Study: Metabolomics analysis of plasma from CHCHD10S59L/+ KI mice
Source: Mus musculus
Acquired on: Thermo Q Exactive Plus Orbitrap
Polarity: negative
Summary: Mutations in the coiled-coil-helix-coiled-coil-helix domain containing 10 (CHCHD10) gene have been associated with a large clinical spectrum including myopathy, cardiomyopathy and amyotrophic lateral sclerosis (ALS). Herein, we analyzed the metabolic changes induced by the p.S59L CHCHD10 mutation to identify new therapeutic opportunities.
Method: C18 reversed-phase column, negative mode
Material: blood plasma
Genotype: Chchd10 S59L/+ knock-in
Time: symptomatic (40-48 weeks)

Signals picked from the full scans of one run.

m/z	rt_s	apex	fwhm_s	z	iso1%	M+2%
322.089	520	2.6e6	6	1	13	-
316.072	520	1.8e6	5	1	17	-
224.056	521	1.2e6	3	1	17	-
214.108	521	2.5e6	6	1	11	-
144.045	522	6.8e6	3	-	-	-
234.135	524	1.5e6	4	1	13	-
216.124	524	1.5e6	5	1	11	-
240.124	524	1.3e6	3	1	13	-
230.140	524	1.3e6	4	1	13	-
235.926	525	2.2e6	60	-	-	-
221.947	525	2.1e6	61	-	-	-
144.922	525	1.4e6	8	-	-	-
99.925	525	1.3e6	42	-	-	-
172.097	525	1.3e7	4	1	8	1
240.085	525	1.5e6	4	1	10	-
145.050	527	1.3e6	53	-	-	-
426.191	528	2.9e6	3	1	18	3
245.013	528	5.0e6	5	1	10	5
247.119	529	1.8e6	4	1	10	-
164.034	529	1.3e6	4	1	10	-
129.055	529	1.8e7	6	1	6	1
197.043	529	2.0e6	6	1	8	-
245.093	530	3.7e6	3	1	15	-
184.097	530	1.3e6	5	1	10	-
206.082	530	4.0e6	3	1	13	-
226.108	530	2.1e6	4	1	14	-
201.113	531	1.8e6	3	1	11	-
488.227	533	1.5e6	4	-	-	-
195.063	534	1.5e7	6	-	-	-
111.080	534	3.5e6	5	1	7	-
173.081	534	9.5e7	6	1	9	1
263.052	535	2.1e6	6	-	-	-
359.125	535	1.7e6	3	1	21	3
257.035	535	1.4e6	6	-	-	-
369.154	535	1.3e6	4	1	20	-
172.097	535	1.8e7	4	1	9	1
242.140	535	1.5e6	3	1	12	-
240.085	536	2.1e6	4	1	10	-
206.082	537	1.3e7	4	1	11	-
274.070	537	1.4e6	4	1	13	-
258.135	539	3.4e6	7	1	13	1
202.108	540	2.6e6	4	1	9	-
239.997	540	1.5e6	5	1	11	5
226.108	541	3.1e6	5	1	12	-
157.086	541	2.6e6	6	1	9	-
189.016	542	1.7e6	3	1	9	-
121.028	542	2.7e6	4	1	7	-
210.113	543	2.8e6	3	1	12	-
129.055	545	1.6e7	6	1	6	-
187.007	545	3.0e6	6	1	8	3
197.043	545	1.9e6	6	1	8	-
171.066	547	2.1e6	5	1	9	-
204.066	552	6.4e6	4	1	12	-
236.093	552	1.7e6	3	1	14	-
254.140	553	1.4e6	3	1	15	-
241.108	561	5.1e6	4	1	13	1
417.120	562	1.3e6	4	1	23	4
240.124	562	3.5e6	3	1	13	-
246.992	563	6.9e6	6	1	9	5
217.108	564	1.5e6	6	1	13	-
189.113	566	2.1e6	3	1	9	-
401.230	567	2.1e6	5	-	-	-
200.129	567	1.2e7	3	1	11	1
99.925	567	1.3e6	18	-	-	-
268.117	567	1.3e6	3	1	12	-
254.140	568	2.2e6	3	1	14	-
210.150	568	1.4e6	3	1	13	-
297.098	568	4.2e6	3	1	15	2
137.023	570	2.8e6	5	1	9	-
261.135	570	2.8e6	4	1	14	-
385.235	574	1.1e7	3	1	22	3
571.234	574	1.6e6	3	1	34	6
189.113	574	2.4e6	3	1	9	-
243.124	574	1.8e6	5	1	14	-
298.985	575	3.4e6	6	-	-	-
230.997	575	1.5e8	6	1	9	5
151.039	576	1.0e7	6	1	9	-
373.235	578	1.3e6	3	1	19	-
231.124	581	1.7e6	4	-	-	-
371.219	581	6.5e6	3	1	18	2
228.124	581	1.6e6	7	1	14	-
224.129	582	1.5e7	4	1	12	1
125.096	582	9.4e6	4	1	8	-
419.167	582	4.1e6	3	1	23	-
413.149	582	1.3e6	3	1	22	-
187.097	582	2.8e8	4	1	10	1
209.079	582	3.9e7	5	1	9	1
397.185	582	7.0e6	3	1	21	3
277.067	582	4.2e6	6	1	11	-
457.165	582	1.3e6	4	-	-	-
271.050	583	2.5e6	6	-	-	-
441.149	583	1.6e6	3	1	19	7
261.008	583	5.0e6	5	-	-	-
187.007	586	1.1e7	7	-	-	-
186.113	587	4.3e6	5	1	9	-
145.086	588	2.0e6	9	-	-	-
171.102	588	1.0e7	4	1	11	1
153.018	589	6.3e6	12	-	-	-
383.219	590	7.6e6	3	1	21	3
212.129	590	2.0e6	3	1	12	-
469.165	590	1.9e6	4	1	31	6
243.124	591	4.0e6	4	1	13	2
268.156	591	1.9e6	3	1	13	-
222.080	591	1.6e6	4	1	10	-
341.209	592	2.2e6	3	1	19	2
253.051	594	1.3e6	3	1	17	-
185.027	594	1.9e6	6	1	9	7
337.214	594	2.2e6	4	1	21	-
240.124	595	2.0e7	5	1	13	1
308.112	595	2.1e6	5	-	-	-
385.235	597	1.9e6	8	-	-	-
228.160	597	2.3e6	4	1	13	-
186.113	597	1.6e6	4	1	13	-
212.129	598	2.1e6	3	1	12	-
272.151	599	3.8e6	8	-	-	-
214.145	604	2.9e7	3	1	12	1
282.133	604	3.0e6	3	1	13	2
159.102	605	2.8e6	3	1	9	-
355.224	607	6.0e6	3	1	19	3
360.240	610	1.6e6	4	1	19	2
269.140	613	3.0e6	4	1	16	2
99.925	614	1.8e6	40	-	-	-
171.102	615	1.3e6	4	-	-	-
273.135	617	1.3e6	4	1	17	-
345.195	617	2.1e6	4	1	18	31
441.170	617	1.5e6	4	1	30	7
226.145	617	4.5e7	3	1	13	1
355.224	617	2.0e7	4	1	20	2
182.154	617	1.4e7	3	1	11	-
294.133	617	6.4e6	3	1	15	2
291.083	617	1.5e6	4	-	-	-
201.113	618	4.2e7	4	1	11	1
223.095	618	7.7e6	4	1	12	-
173.118	621	1.7e6	3	1	10	-
269.140	621	2.9e6	4	1	16	-
333.008	622	2.5e6	7	-	-	-
225.124	623	1.5e8	3	1	12	1
293.112	623	3.0e7	3	1	12	1
721.353	623	8.5e6	2	1	38	9
429.087	623	4.1e6	3	1	17	3
473.239	623	2.2e6	3	1	23	6
541.226	623	1.8e7	3	1	24	5
361.100	623	8.1e6	5	1	14	-
423.071	623	1.6e6	4	1	17	-
256.156	624	1.2e6	49	1	16	-
428.112	624	1.9e6	3	1	20	30
185.118	624	1.2e6	3	-	-	-
200.129	627	3.1e6	3	1	11	-
187.133	628	3.0e6	4	1	11	-
399.250	629	3.1e6	4	1	22	3
339.229	630	1.0e7	3	1	19	2
407.217	630	1.5e6	3	1	19	6
228.160	633	9.7e6	3	1	13	1
421.187	634	8.4e6	3	1	23	4
99.925	635	2.9e6	13	-	-	-
359.211	635	1.7e7	3	1	19	30
130.943	635	1.4e7	6	1	1	-
323.234	635	1.1e7	3	1	17	2
455.186	635	5.3e6	5	1	34	5
116.920	635	3.4e6	110	-	-	-
437.227	635	2.6e6	4	1	20	4
386.230	635	2.1e6	4	1	24	-
113.925	635	1.5e6	72	-	-	-
131.943	635	1.4e6	6	-	-	-
612.316	635	1.3e6	8	-	-	-
369.240	636	2.5e8	3	1	21	3
614.332	636	4.2e6	8	1	34	-
283.155	636	2.0e6	4	1	21	-
99.925	637	2.4e6	24	-	-	-
339.229	638	2.9e6	3	1	23	3
200.129	639	2.0e6	3	1	12	-
287.151	641	2.6e6	4	1	15	-
169.086	643	7.9e6	3	1	10	-
374.255	643	5.1e6	7	1	23	3
125.096	643	2.1e6	3	1	8	-
237.075	643	1.8e6	3	1	13	-
157.086	643	1.4e6	3	1	11	-
143.070	643	2.8e6	9	1	10	-
168.989	643	1.8e7	6	1	4	-
212.979	643	8.3e6	6	1	5	-
372.240	643	1.8e6	4	-	-	-
173.118	644	1.3e6	3	1	10	-
215.129	646	5.0e7	3	1	12	1
237.111	646	9.5e6	4	1	12	1
305.099	647	2.1e6	4	1	13	3
321.044	650	8.4e6	9	1	16	5
199.134	652	1.6e6	4	1	13	-
383.256	655	3.3e6	5	1	21	-
227.129	656	2.9e6	4	1	14	-
156.138	656	3.2e6	3	1	11	-
391.213	656	1.4e6	3	1	23	-
109.985	656	1.3e6	4	-	-	-
199.145	657	7.4e6	3	1	12	-
311.123	657	1.8e6	4	-	-	-
297.171	657	1.6e6	3	1	19	-
242.176	657	8.1e7	3	1	14	1
310.164	657	8.1e6	3	-	-	-
378.152	657	1.7e6	4	1	24	-
265.148	658	7.1e6	59	1	14	-
121.064	658	1.3e6	9	1	10	-
311.168	658	1.3e6	3	-	-	-
201.022	659	8.3e7	8	-	-	-
202.026	659	6.8e6	8	1	9	5
203.018	660	3.6e6	8	1	10	-
269.011	660	3.4e6	9	1	11	-
211.134	661	1.2e6	3	1	15	-
301.166	662	2.6e6	3	1	15	14
229.144	663	2.3e6	3	1	15	-
324.218	663	2.7e6	6	1	23	2
223.134	667	2.4e6	3	1	13	-
251.127	669	3.1e6	3	1	14	-
229.144	669	1.5e7	3	1	13	1
327.218	670	1.7e6	7	1	24	-
301.166	670	2.6e6	3	1	16	2
329.234	670	6.5e6	9	1	22	2
522.356	671	1.3e6	3	1	33	9
187.133	673	1.5e6	3	1	10	-
397.271	673	5.3e6	3	1	21	3
374.245	675	2.9e6	3	1	24	3
420.251	675	7.9e6	3	1	24	4
506.197	675	1.7e6	4	1	39	8
311.187	675	1.4e6	5	1	19	-
215.165	677	4.1e6	3	1	13	-
239.129	679	5.2e6	3	1	15	-
195.139	679	1.5e6	3	1	14	-
315.182	681	1.4e7	3	1	18	2
337.164	681	3.1e6	3	1	18	3
293.176	682	6.0e7	3	1	18	2
361.164	682	8.8e6	3	1	21	3
236.105	682	6.1e6	3	1	11	1
221.154	682	3.5e6	3	1	13	-
429.151	682	2.4e6	3	1	23	3
220.146	682	1.7e6	3	1	10	-
596.322	686	4.5e6	5	1	31	6
224.165	686	2.1e6	3	1	16	-
594.306	687	4.7e6	6	1	31	-
341.245	688	2.7e6	4	1	18	3
194.082	688	4.3e6	3	1	11	-
243.160	690	1.8e7	3	1	14	1
265.143	690	3.7e6	3	1	15	-
325.203	690	1.8e6	4	1	21	-
356.245	692	3.1e6	16	1	19	-
399.203	694	1.5e6	4	1	21	-
270.208	696	2.5e6	3	1	17	-
453.287	698	4.6e6	6	1	27	5
475.268	698	1.2e6	5	-	-	-
329.197	699	2.0e6	4	1	17	-
451.271	699	2.5e6	3	1	27	-
425.303	699	2.6e6	3	1	26	4
431.184	705	1.2e7	3	1	21	4
425.303	705	3.0e6	3	1	25	3
329.197	706	1.5e6	3	1	20	-
343.213	707	2.1e6	4	1	17	2
279.158	707	1.4e6	3	1	16	-
257.176	707	5.8e6	3	1	17	1
387.287	709	4.7e6	4	-	-	-
360.276	709	1.6e6	3	1	22	-
358.260	712	3.3e6	4	1	21	3
287.223	713	3.2e6	3	1	17	2
309.208	713	2.4e6	4	1	23	-
578.311	714	3.3e6	10	1	31	-
343.213	715	8.2e6	3	1	19	2
243.197	715	3.5e6	3	1	15	-
365.195	715	2.0e6	3	1	20	3
580.327	716	4.3e6	4	1	31	7
215.165	717	1.7e6	3	1	14	-
360.276	717	2.3e6	3	1	22	3
358.260	718	3.9e6	3	1	22	-
233.155	719	2.4e6	3	1	15	-
311.223	720	8.0e6	5	1	20	3
239.165	720	2.3e6	3	1	16	-
379.211	720	1.7e6	4	1	24	4
309.208	721	1.1e7	4	1	19	-
287.223	721	4.0e6	3	1	16	2
357.229	721	2.0e6	4	1	24	-
377.195	721	1.6e6	4	1	21	-
271.192	725	4.0e6	3	1	16	2
279.197	725	1.5e6	3	1	17	-
277.145	728	1.5e6	3	1	17	-
453.286	729	5.2e6	3	1	27	4
475.268	729	3.0e6	3	1	32	5
407.281	729	8.8e6	3	1	24	4
315.254	730	2.9e6	3	1	21	3
309.208	732	1.3e6	4	1	19	-
417.229	734	6.4e6	3	1	29	5
342.265	735	2.0e6	3	1	21	-
297.153	735	1.3e6	60	-	-	-
116.920	737	3.4e6	45	-	-	-
241.181	742	2.9e6	3	1	17	-
315.254	742	2.6e6	3	1	17	-
342.265	743	1.8e6	2	1	21	-
285.208	744	4.3e6	3	1	16	2
269.213	744	1.4e6	11	1	19	-
307.190	744	1.3e6	3	1	14	-
116.920	745	3.8e6	11	-	-	-
417.229	745	1.3e6	3	1	26	4
317.213	747	2.6e6	3	1	22	-
250.145	748	1.3e6	3	1	15	-
415.318	749	1.9e6	4	1	26	4
309.175	750	1.4e7	30	-	-	-
371.244	750	3.6e6	3	1	22	3
271.228	750	2.8e6	6	1	18	-
310.178	751	2.2e6	30	-	-	-
377.162	752	1.6e6	28	-	-	-
515.288	753	1.8e6	7	-	-	-
514.285	754	6.0e6	7	-	-	-
295.228	754	8.2e6	3	1	20	2
363.216	754	1.4e6	4	1	21	-
293.213	758	5.2e6	8	1	19	-
529.281	758	2.0e6	3	1	32	7
236.096	759	2.3e6	12	1	11	6
243.197	761	1.7e6	3	1	16	-
311.223	761	2.7e6	4	1	19	3
271.228	761	1.3e6	3	1	16	-
174.955	763	1.3e7	215	-	-	-
248.961	763	3.7e6	114	-	-	-
242.944	763	3.3e6	138	-	-	-
180.972	763	2.1e6	117	-	-	-
316.948	764	2.7e6	108	-	-	-
310.931	764	2.1e6	114	-	-	-
299.223	765	1.5e6	3	1	17	-
343.228	766	4.7e6	3	1	24	3
319.228	766	3.5e7	3	1	22	3
387.216	766	6.0e6	3	1	23	3
455.204	767	1.9e6	3	1	27	5
391.286	768	3.3e6	3	1	26	5
512.300	770	1.6e6	7	-	-	-
455.317	770	1.3e6	4	1	30	-
297.186	772	3.8e6	3	1	23	3
297.244	773	2.3e6	5	-	-	-
295.228	774	3.8e6	5	1	20	2
264.128	775	2.1e6	9	-	-	-
586.316	776	1.7e6	6	1	33	-
562.316	779	1.4e6	7	-	-	-
384.936	780	1.5e6	83	-	-	-
353.201	782	8.2e6	26	-	-	-
378.919	782	1.7e6	108	-	-	-
354.204	783	1.5e6	25	-	-	-
606.304	783	1.8e6	8	1	28	-
538.316	784	1.0e7	8	1	26	-
313.239	785	2.6e6	3	1	20	2
564.331	788	1.0e7	6	-	-	-
632.319	788	1.6e6	6	1	36	8
565.335	789	3.1e6	6	1	20	-
399.276	789	1.6e6	3	1	23	5
269.213	790	1.3e6	3	1	19	-
299.260	791	1.3e6	10	1	18	-
132.922	791	1.2e6	76	-	-	-
526.316	793	1.4e6	7	-	-	-
545.276	794	4.1e6	3	1	34	8
117.918	795	1.5e6	14	-	-	-
116.920	795	5.3e6	66	1	8	-
397.227	795	3.6e6	25	-	-	-
612.331	798	8.6e6	6	1	35	8
564.331	799	8.0e7	7	1	29	-
588.331	799	1.3e7	7	1	31	7
632.319	799	9.2e6	9	-	-	-
656.319	799	1.6e6	7	-	-	-
504.310	799	1.4e6	7	-	-	-
529.281	800	8.3e6	3	1	33	7
700.307	801	2.6e6	9	1	35	10
566.337	801	4.5e6	8	1	16	2
633.322	801	2.7e6	9	1	22	4
271.228	806	4.0e6	3	1	17	-
441.253	807	1.5e6	22	-	-	-
429.286	807	1.3e6	3	1	28	6
452.279	807	1.3e6	4	1	24	6
117.918	810	1.4e6	8	-	-	-
530.303	815	1.4e6	10	1	29	-
540.331	816	1.5e8	10	1	28	5
480.310	817	2.9e6	9	1	25	-
608.319	818	1.2e7	13	1	31	6
529.282	818	4.6e6	6	1	36	7
676.307	820	3.5e6	14	1	29	9
590.347	820	3.1e6	8	1	28	-
471.381	821	1.3e6	2	1	31	-
327.127	822	1.4e6	3	1	17	-
223.181	822	1.4e6	29	-	-	-
299.260	826	2.8e6	3	1	22	3
117.918	827	1.7e6	2	-	-	-
301.218	827	1.6e6	3	1	21	-
566.347	830	4.8e7	9	1	30	6
634.335	830	6.3e6	9	1	31	7
681.297	831	1.1e7	3	1	37	8
702.322	831	2.1e6	9	-	-	-
767.243	831	1.4e6	3	1	50	16
117.918	832	1.4e6	3	-	-	-
497.397	834	3.0e6	3	1	32	6
583.343	834	1.6e6	3	1	45	10
117.918	836	1.4e6	2	-	-	-
529.281	836	1.3e6	2	1	32	7
115.919	840	1.8e8	4	-	-	-
116.927	840	2.8e7	11	-	-	-
116.920	840	2.0e7	4	1	7	4
99.925	840	1.2e7	4	1	0	3
117.918	840	5.3e6	4	1	3	-
353.143	840	5.2e6	2	1	21	2
341.143	840	5.2e6	3	1	17	-
132.922	840	4.6e6	4	-	-	-
253.217	840	3.6e6	2	1	16	-
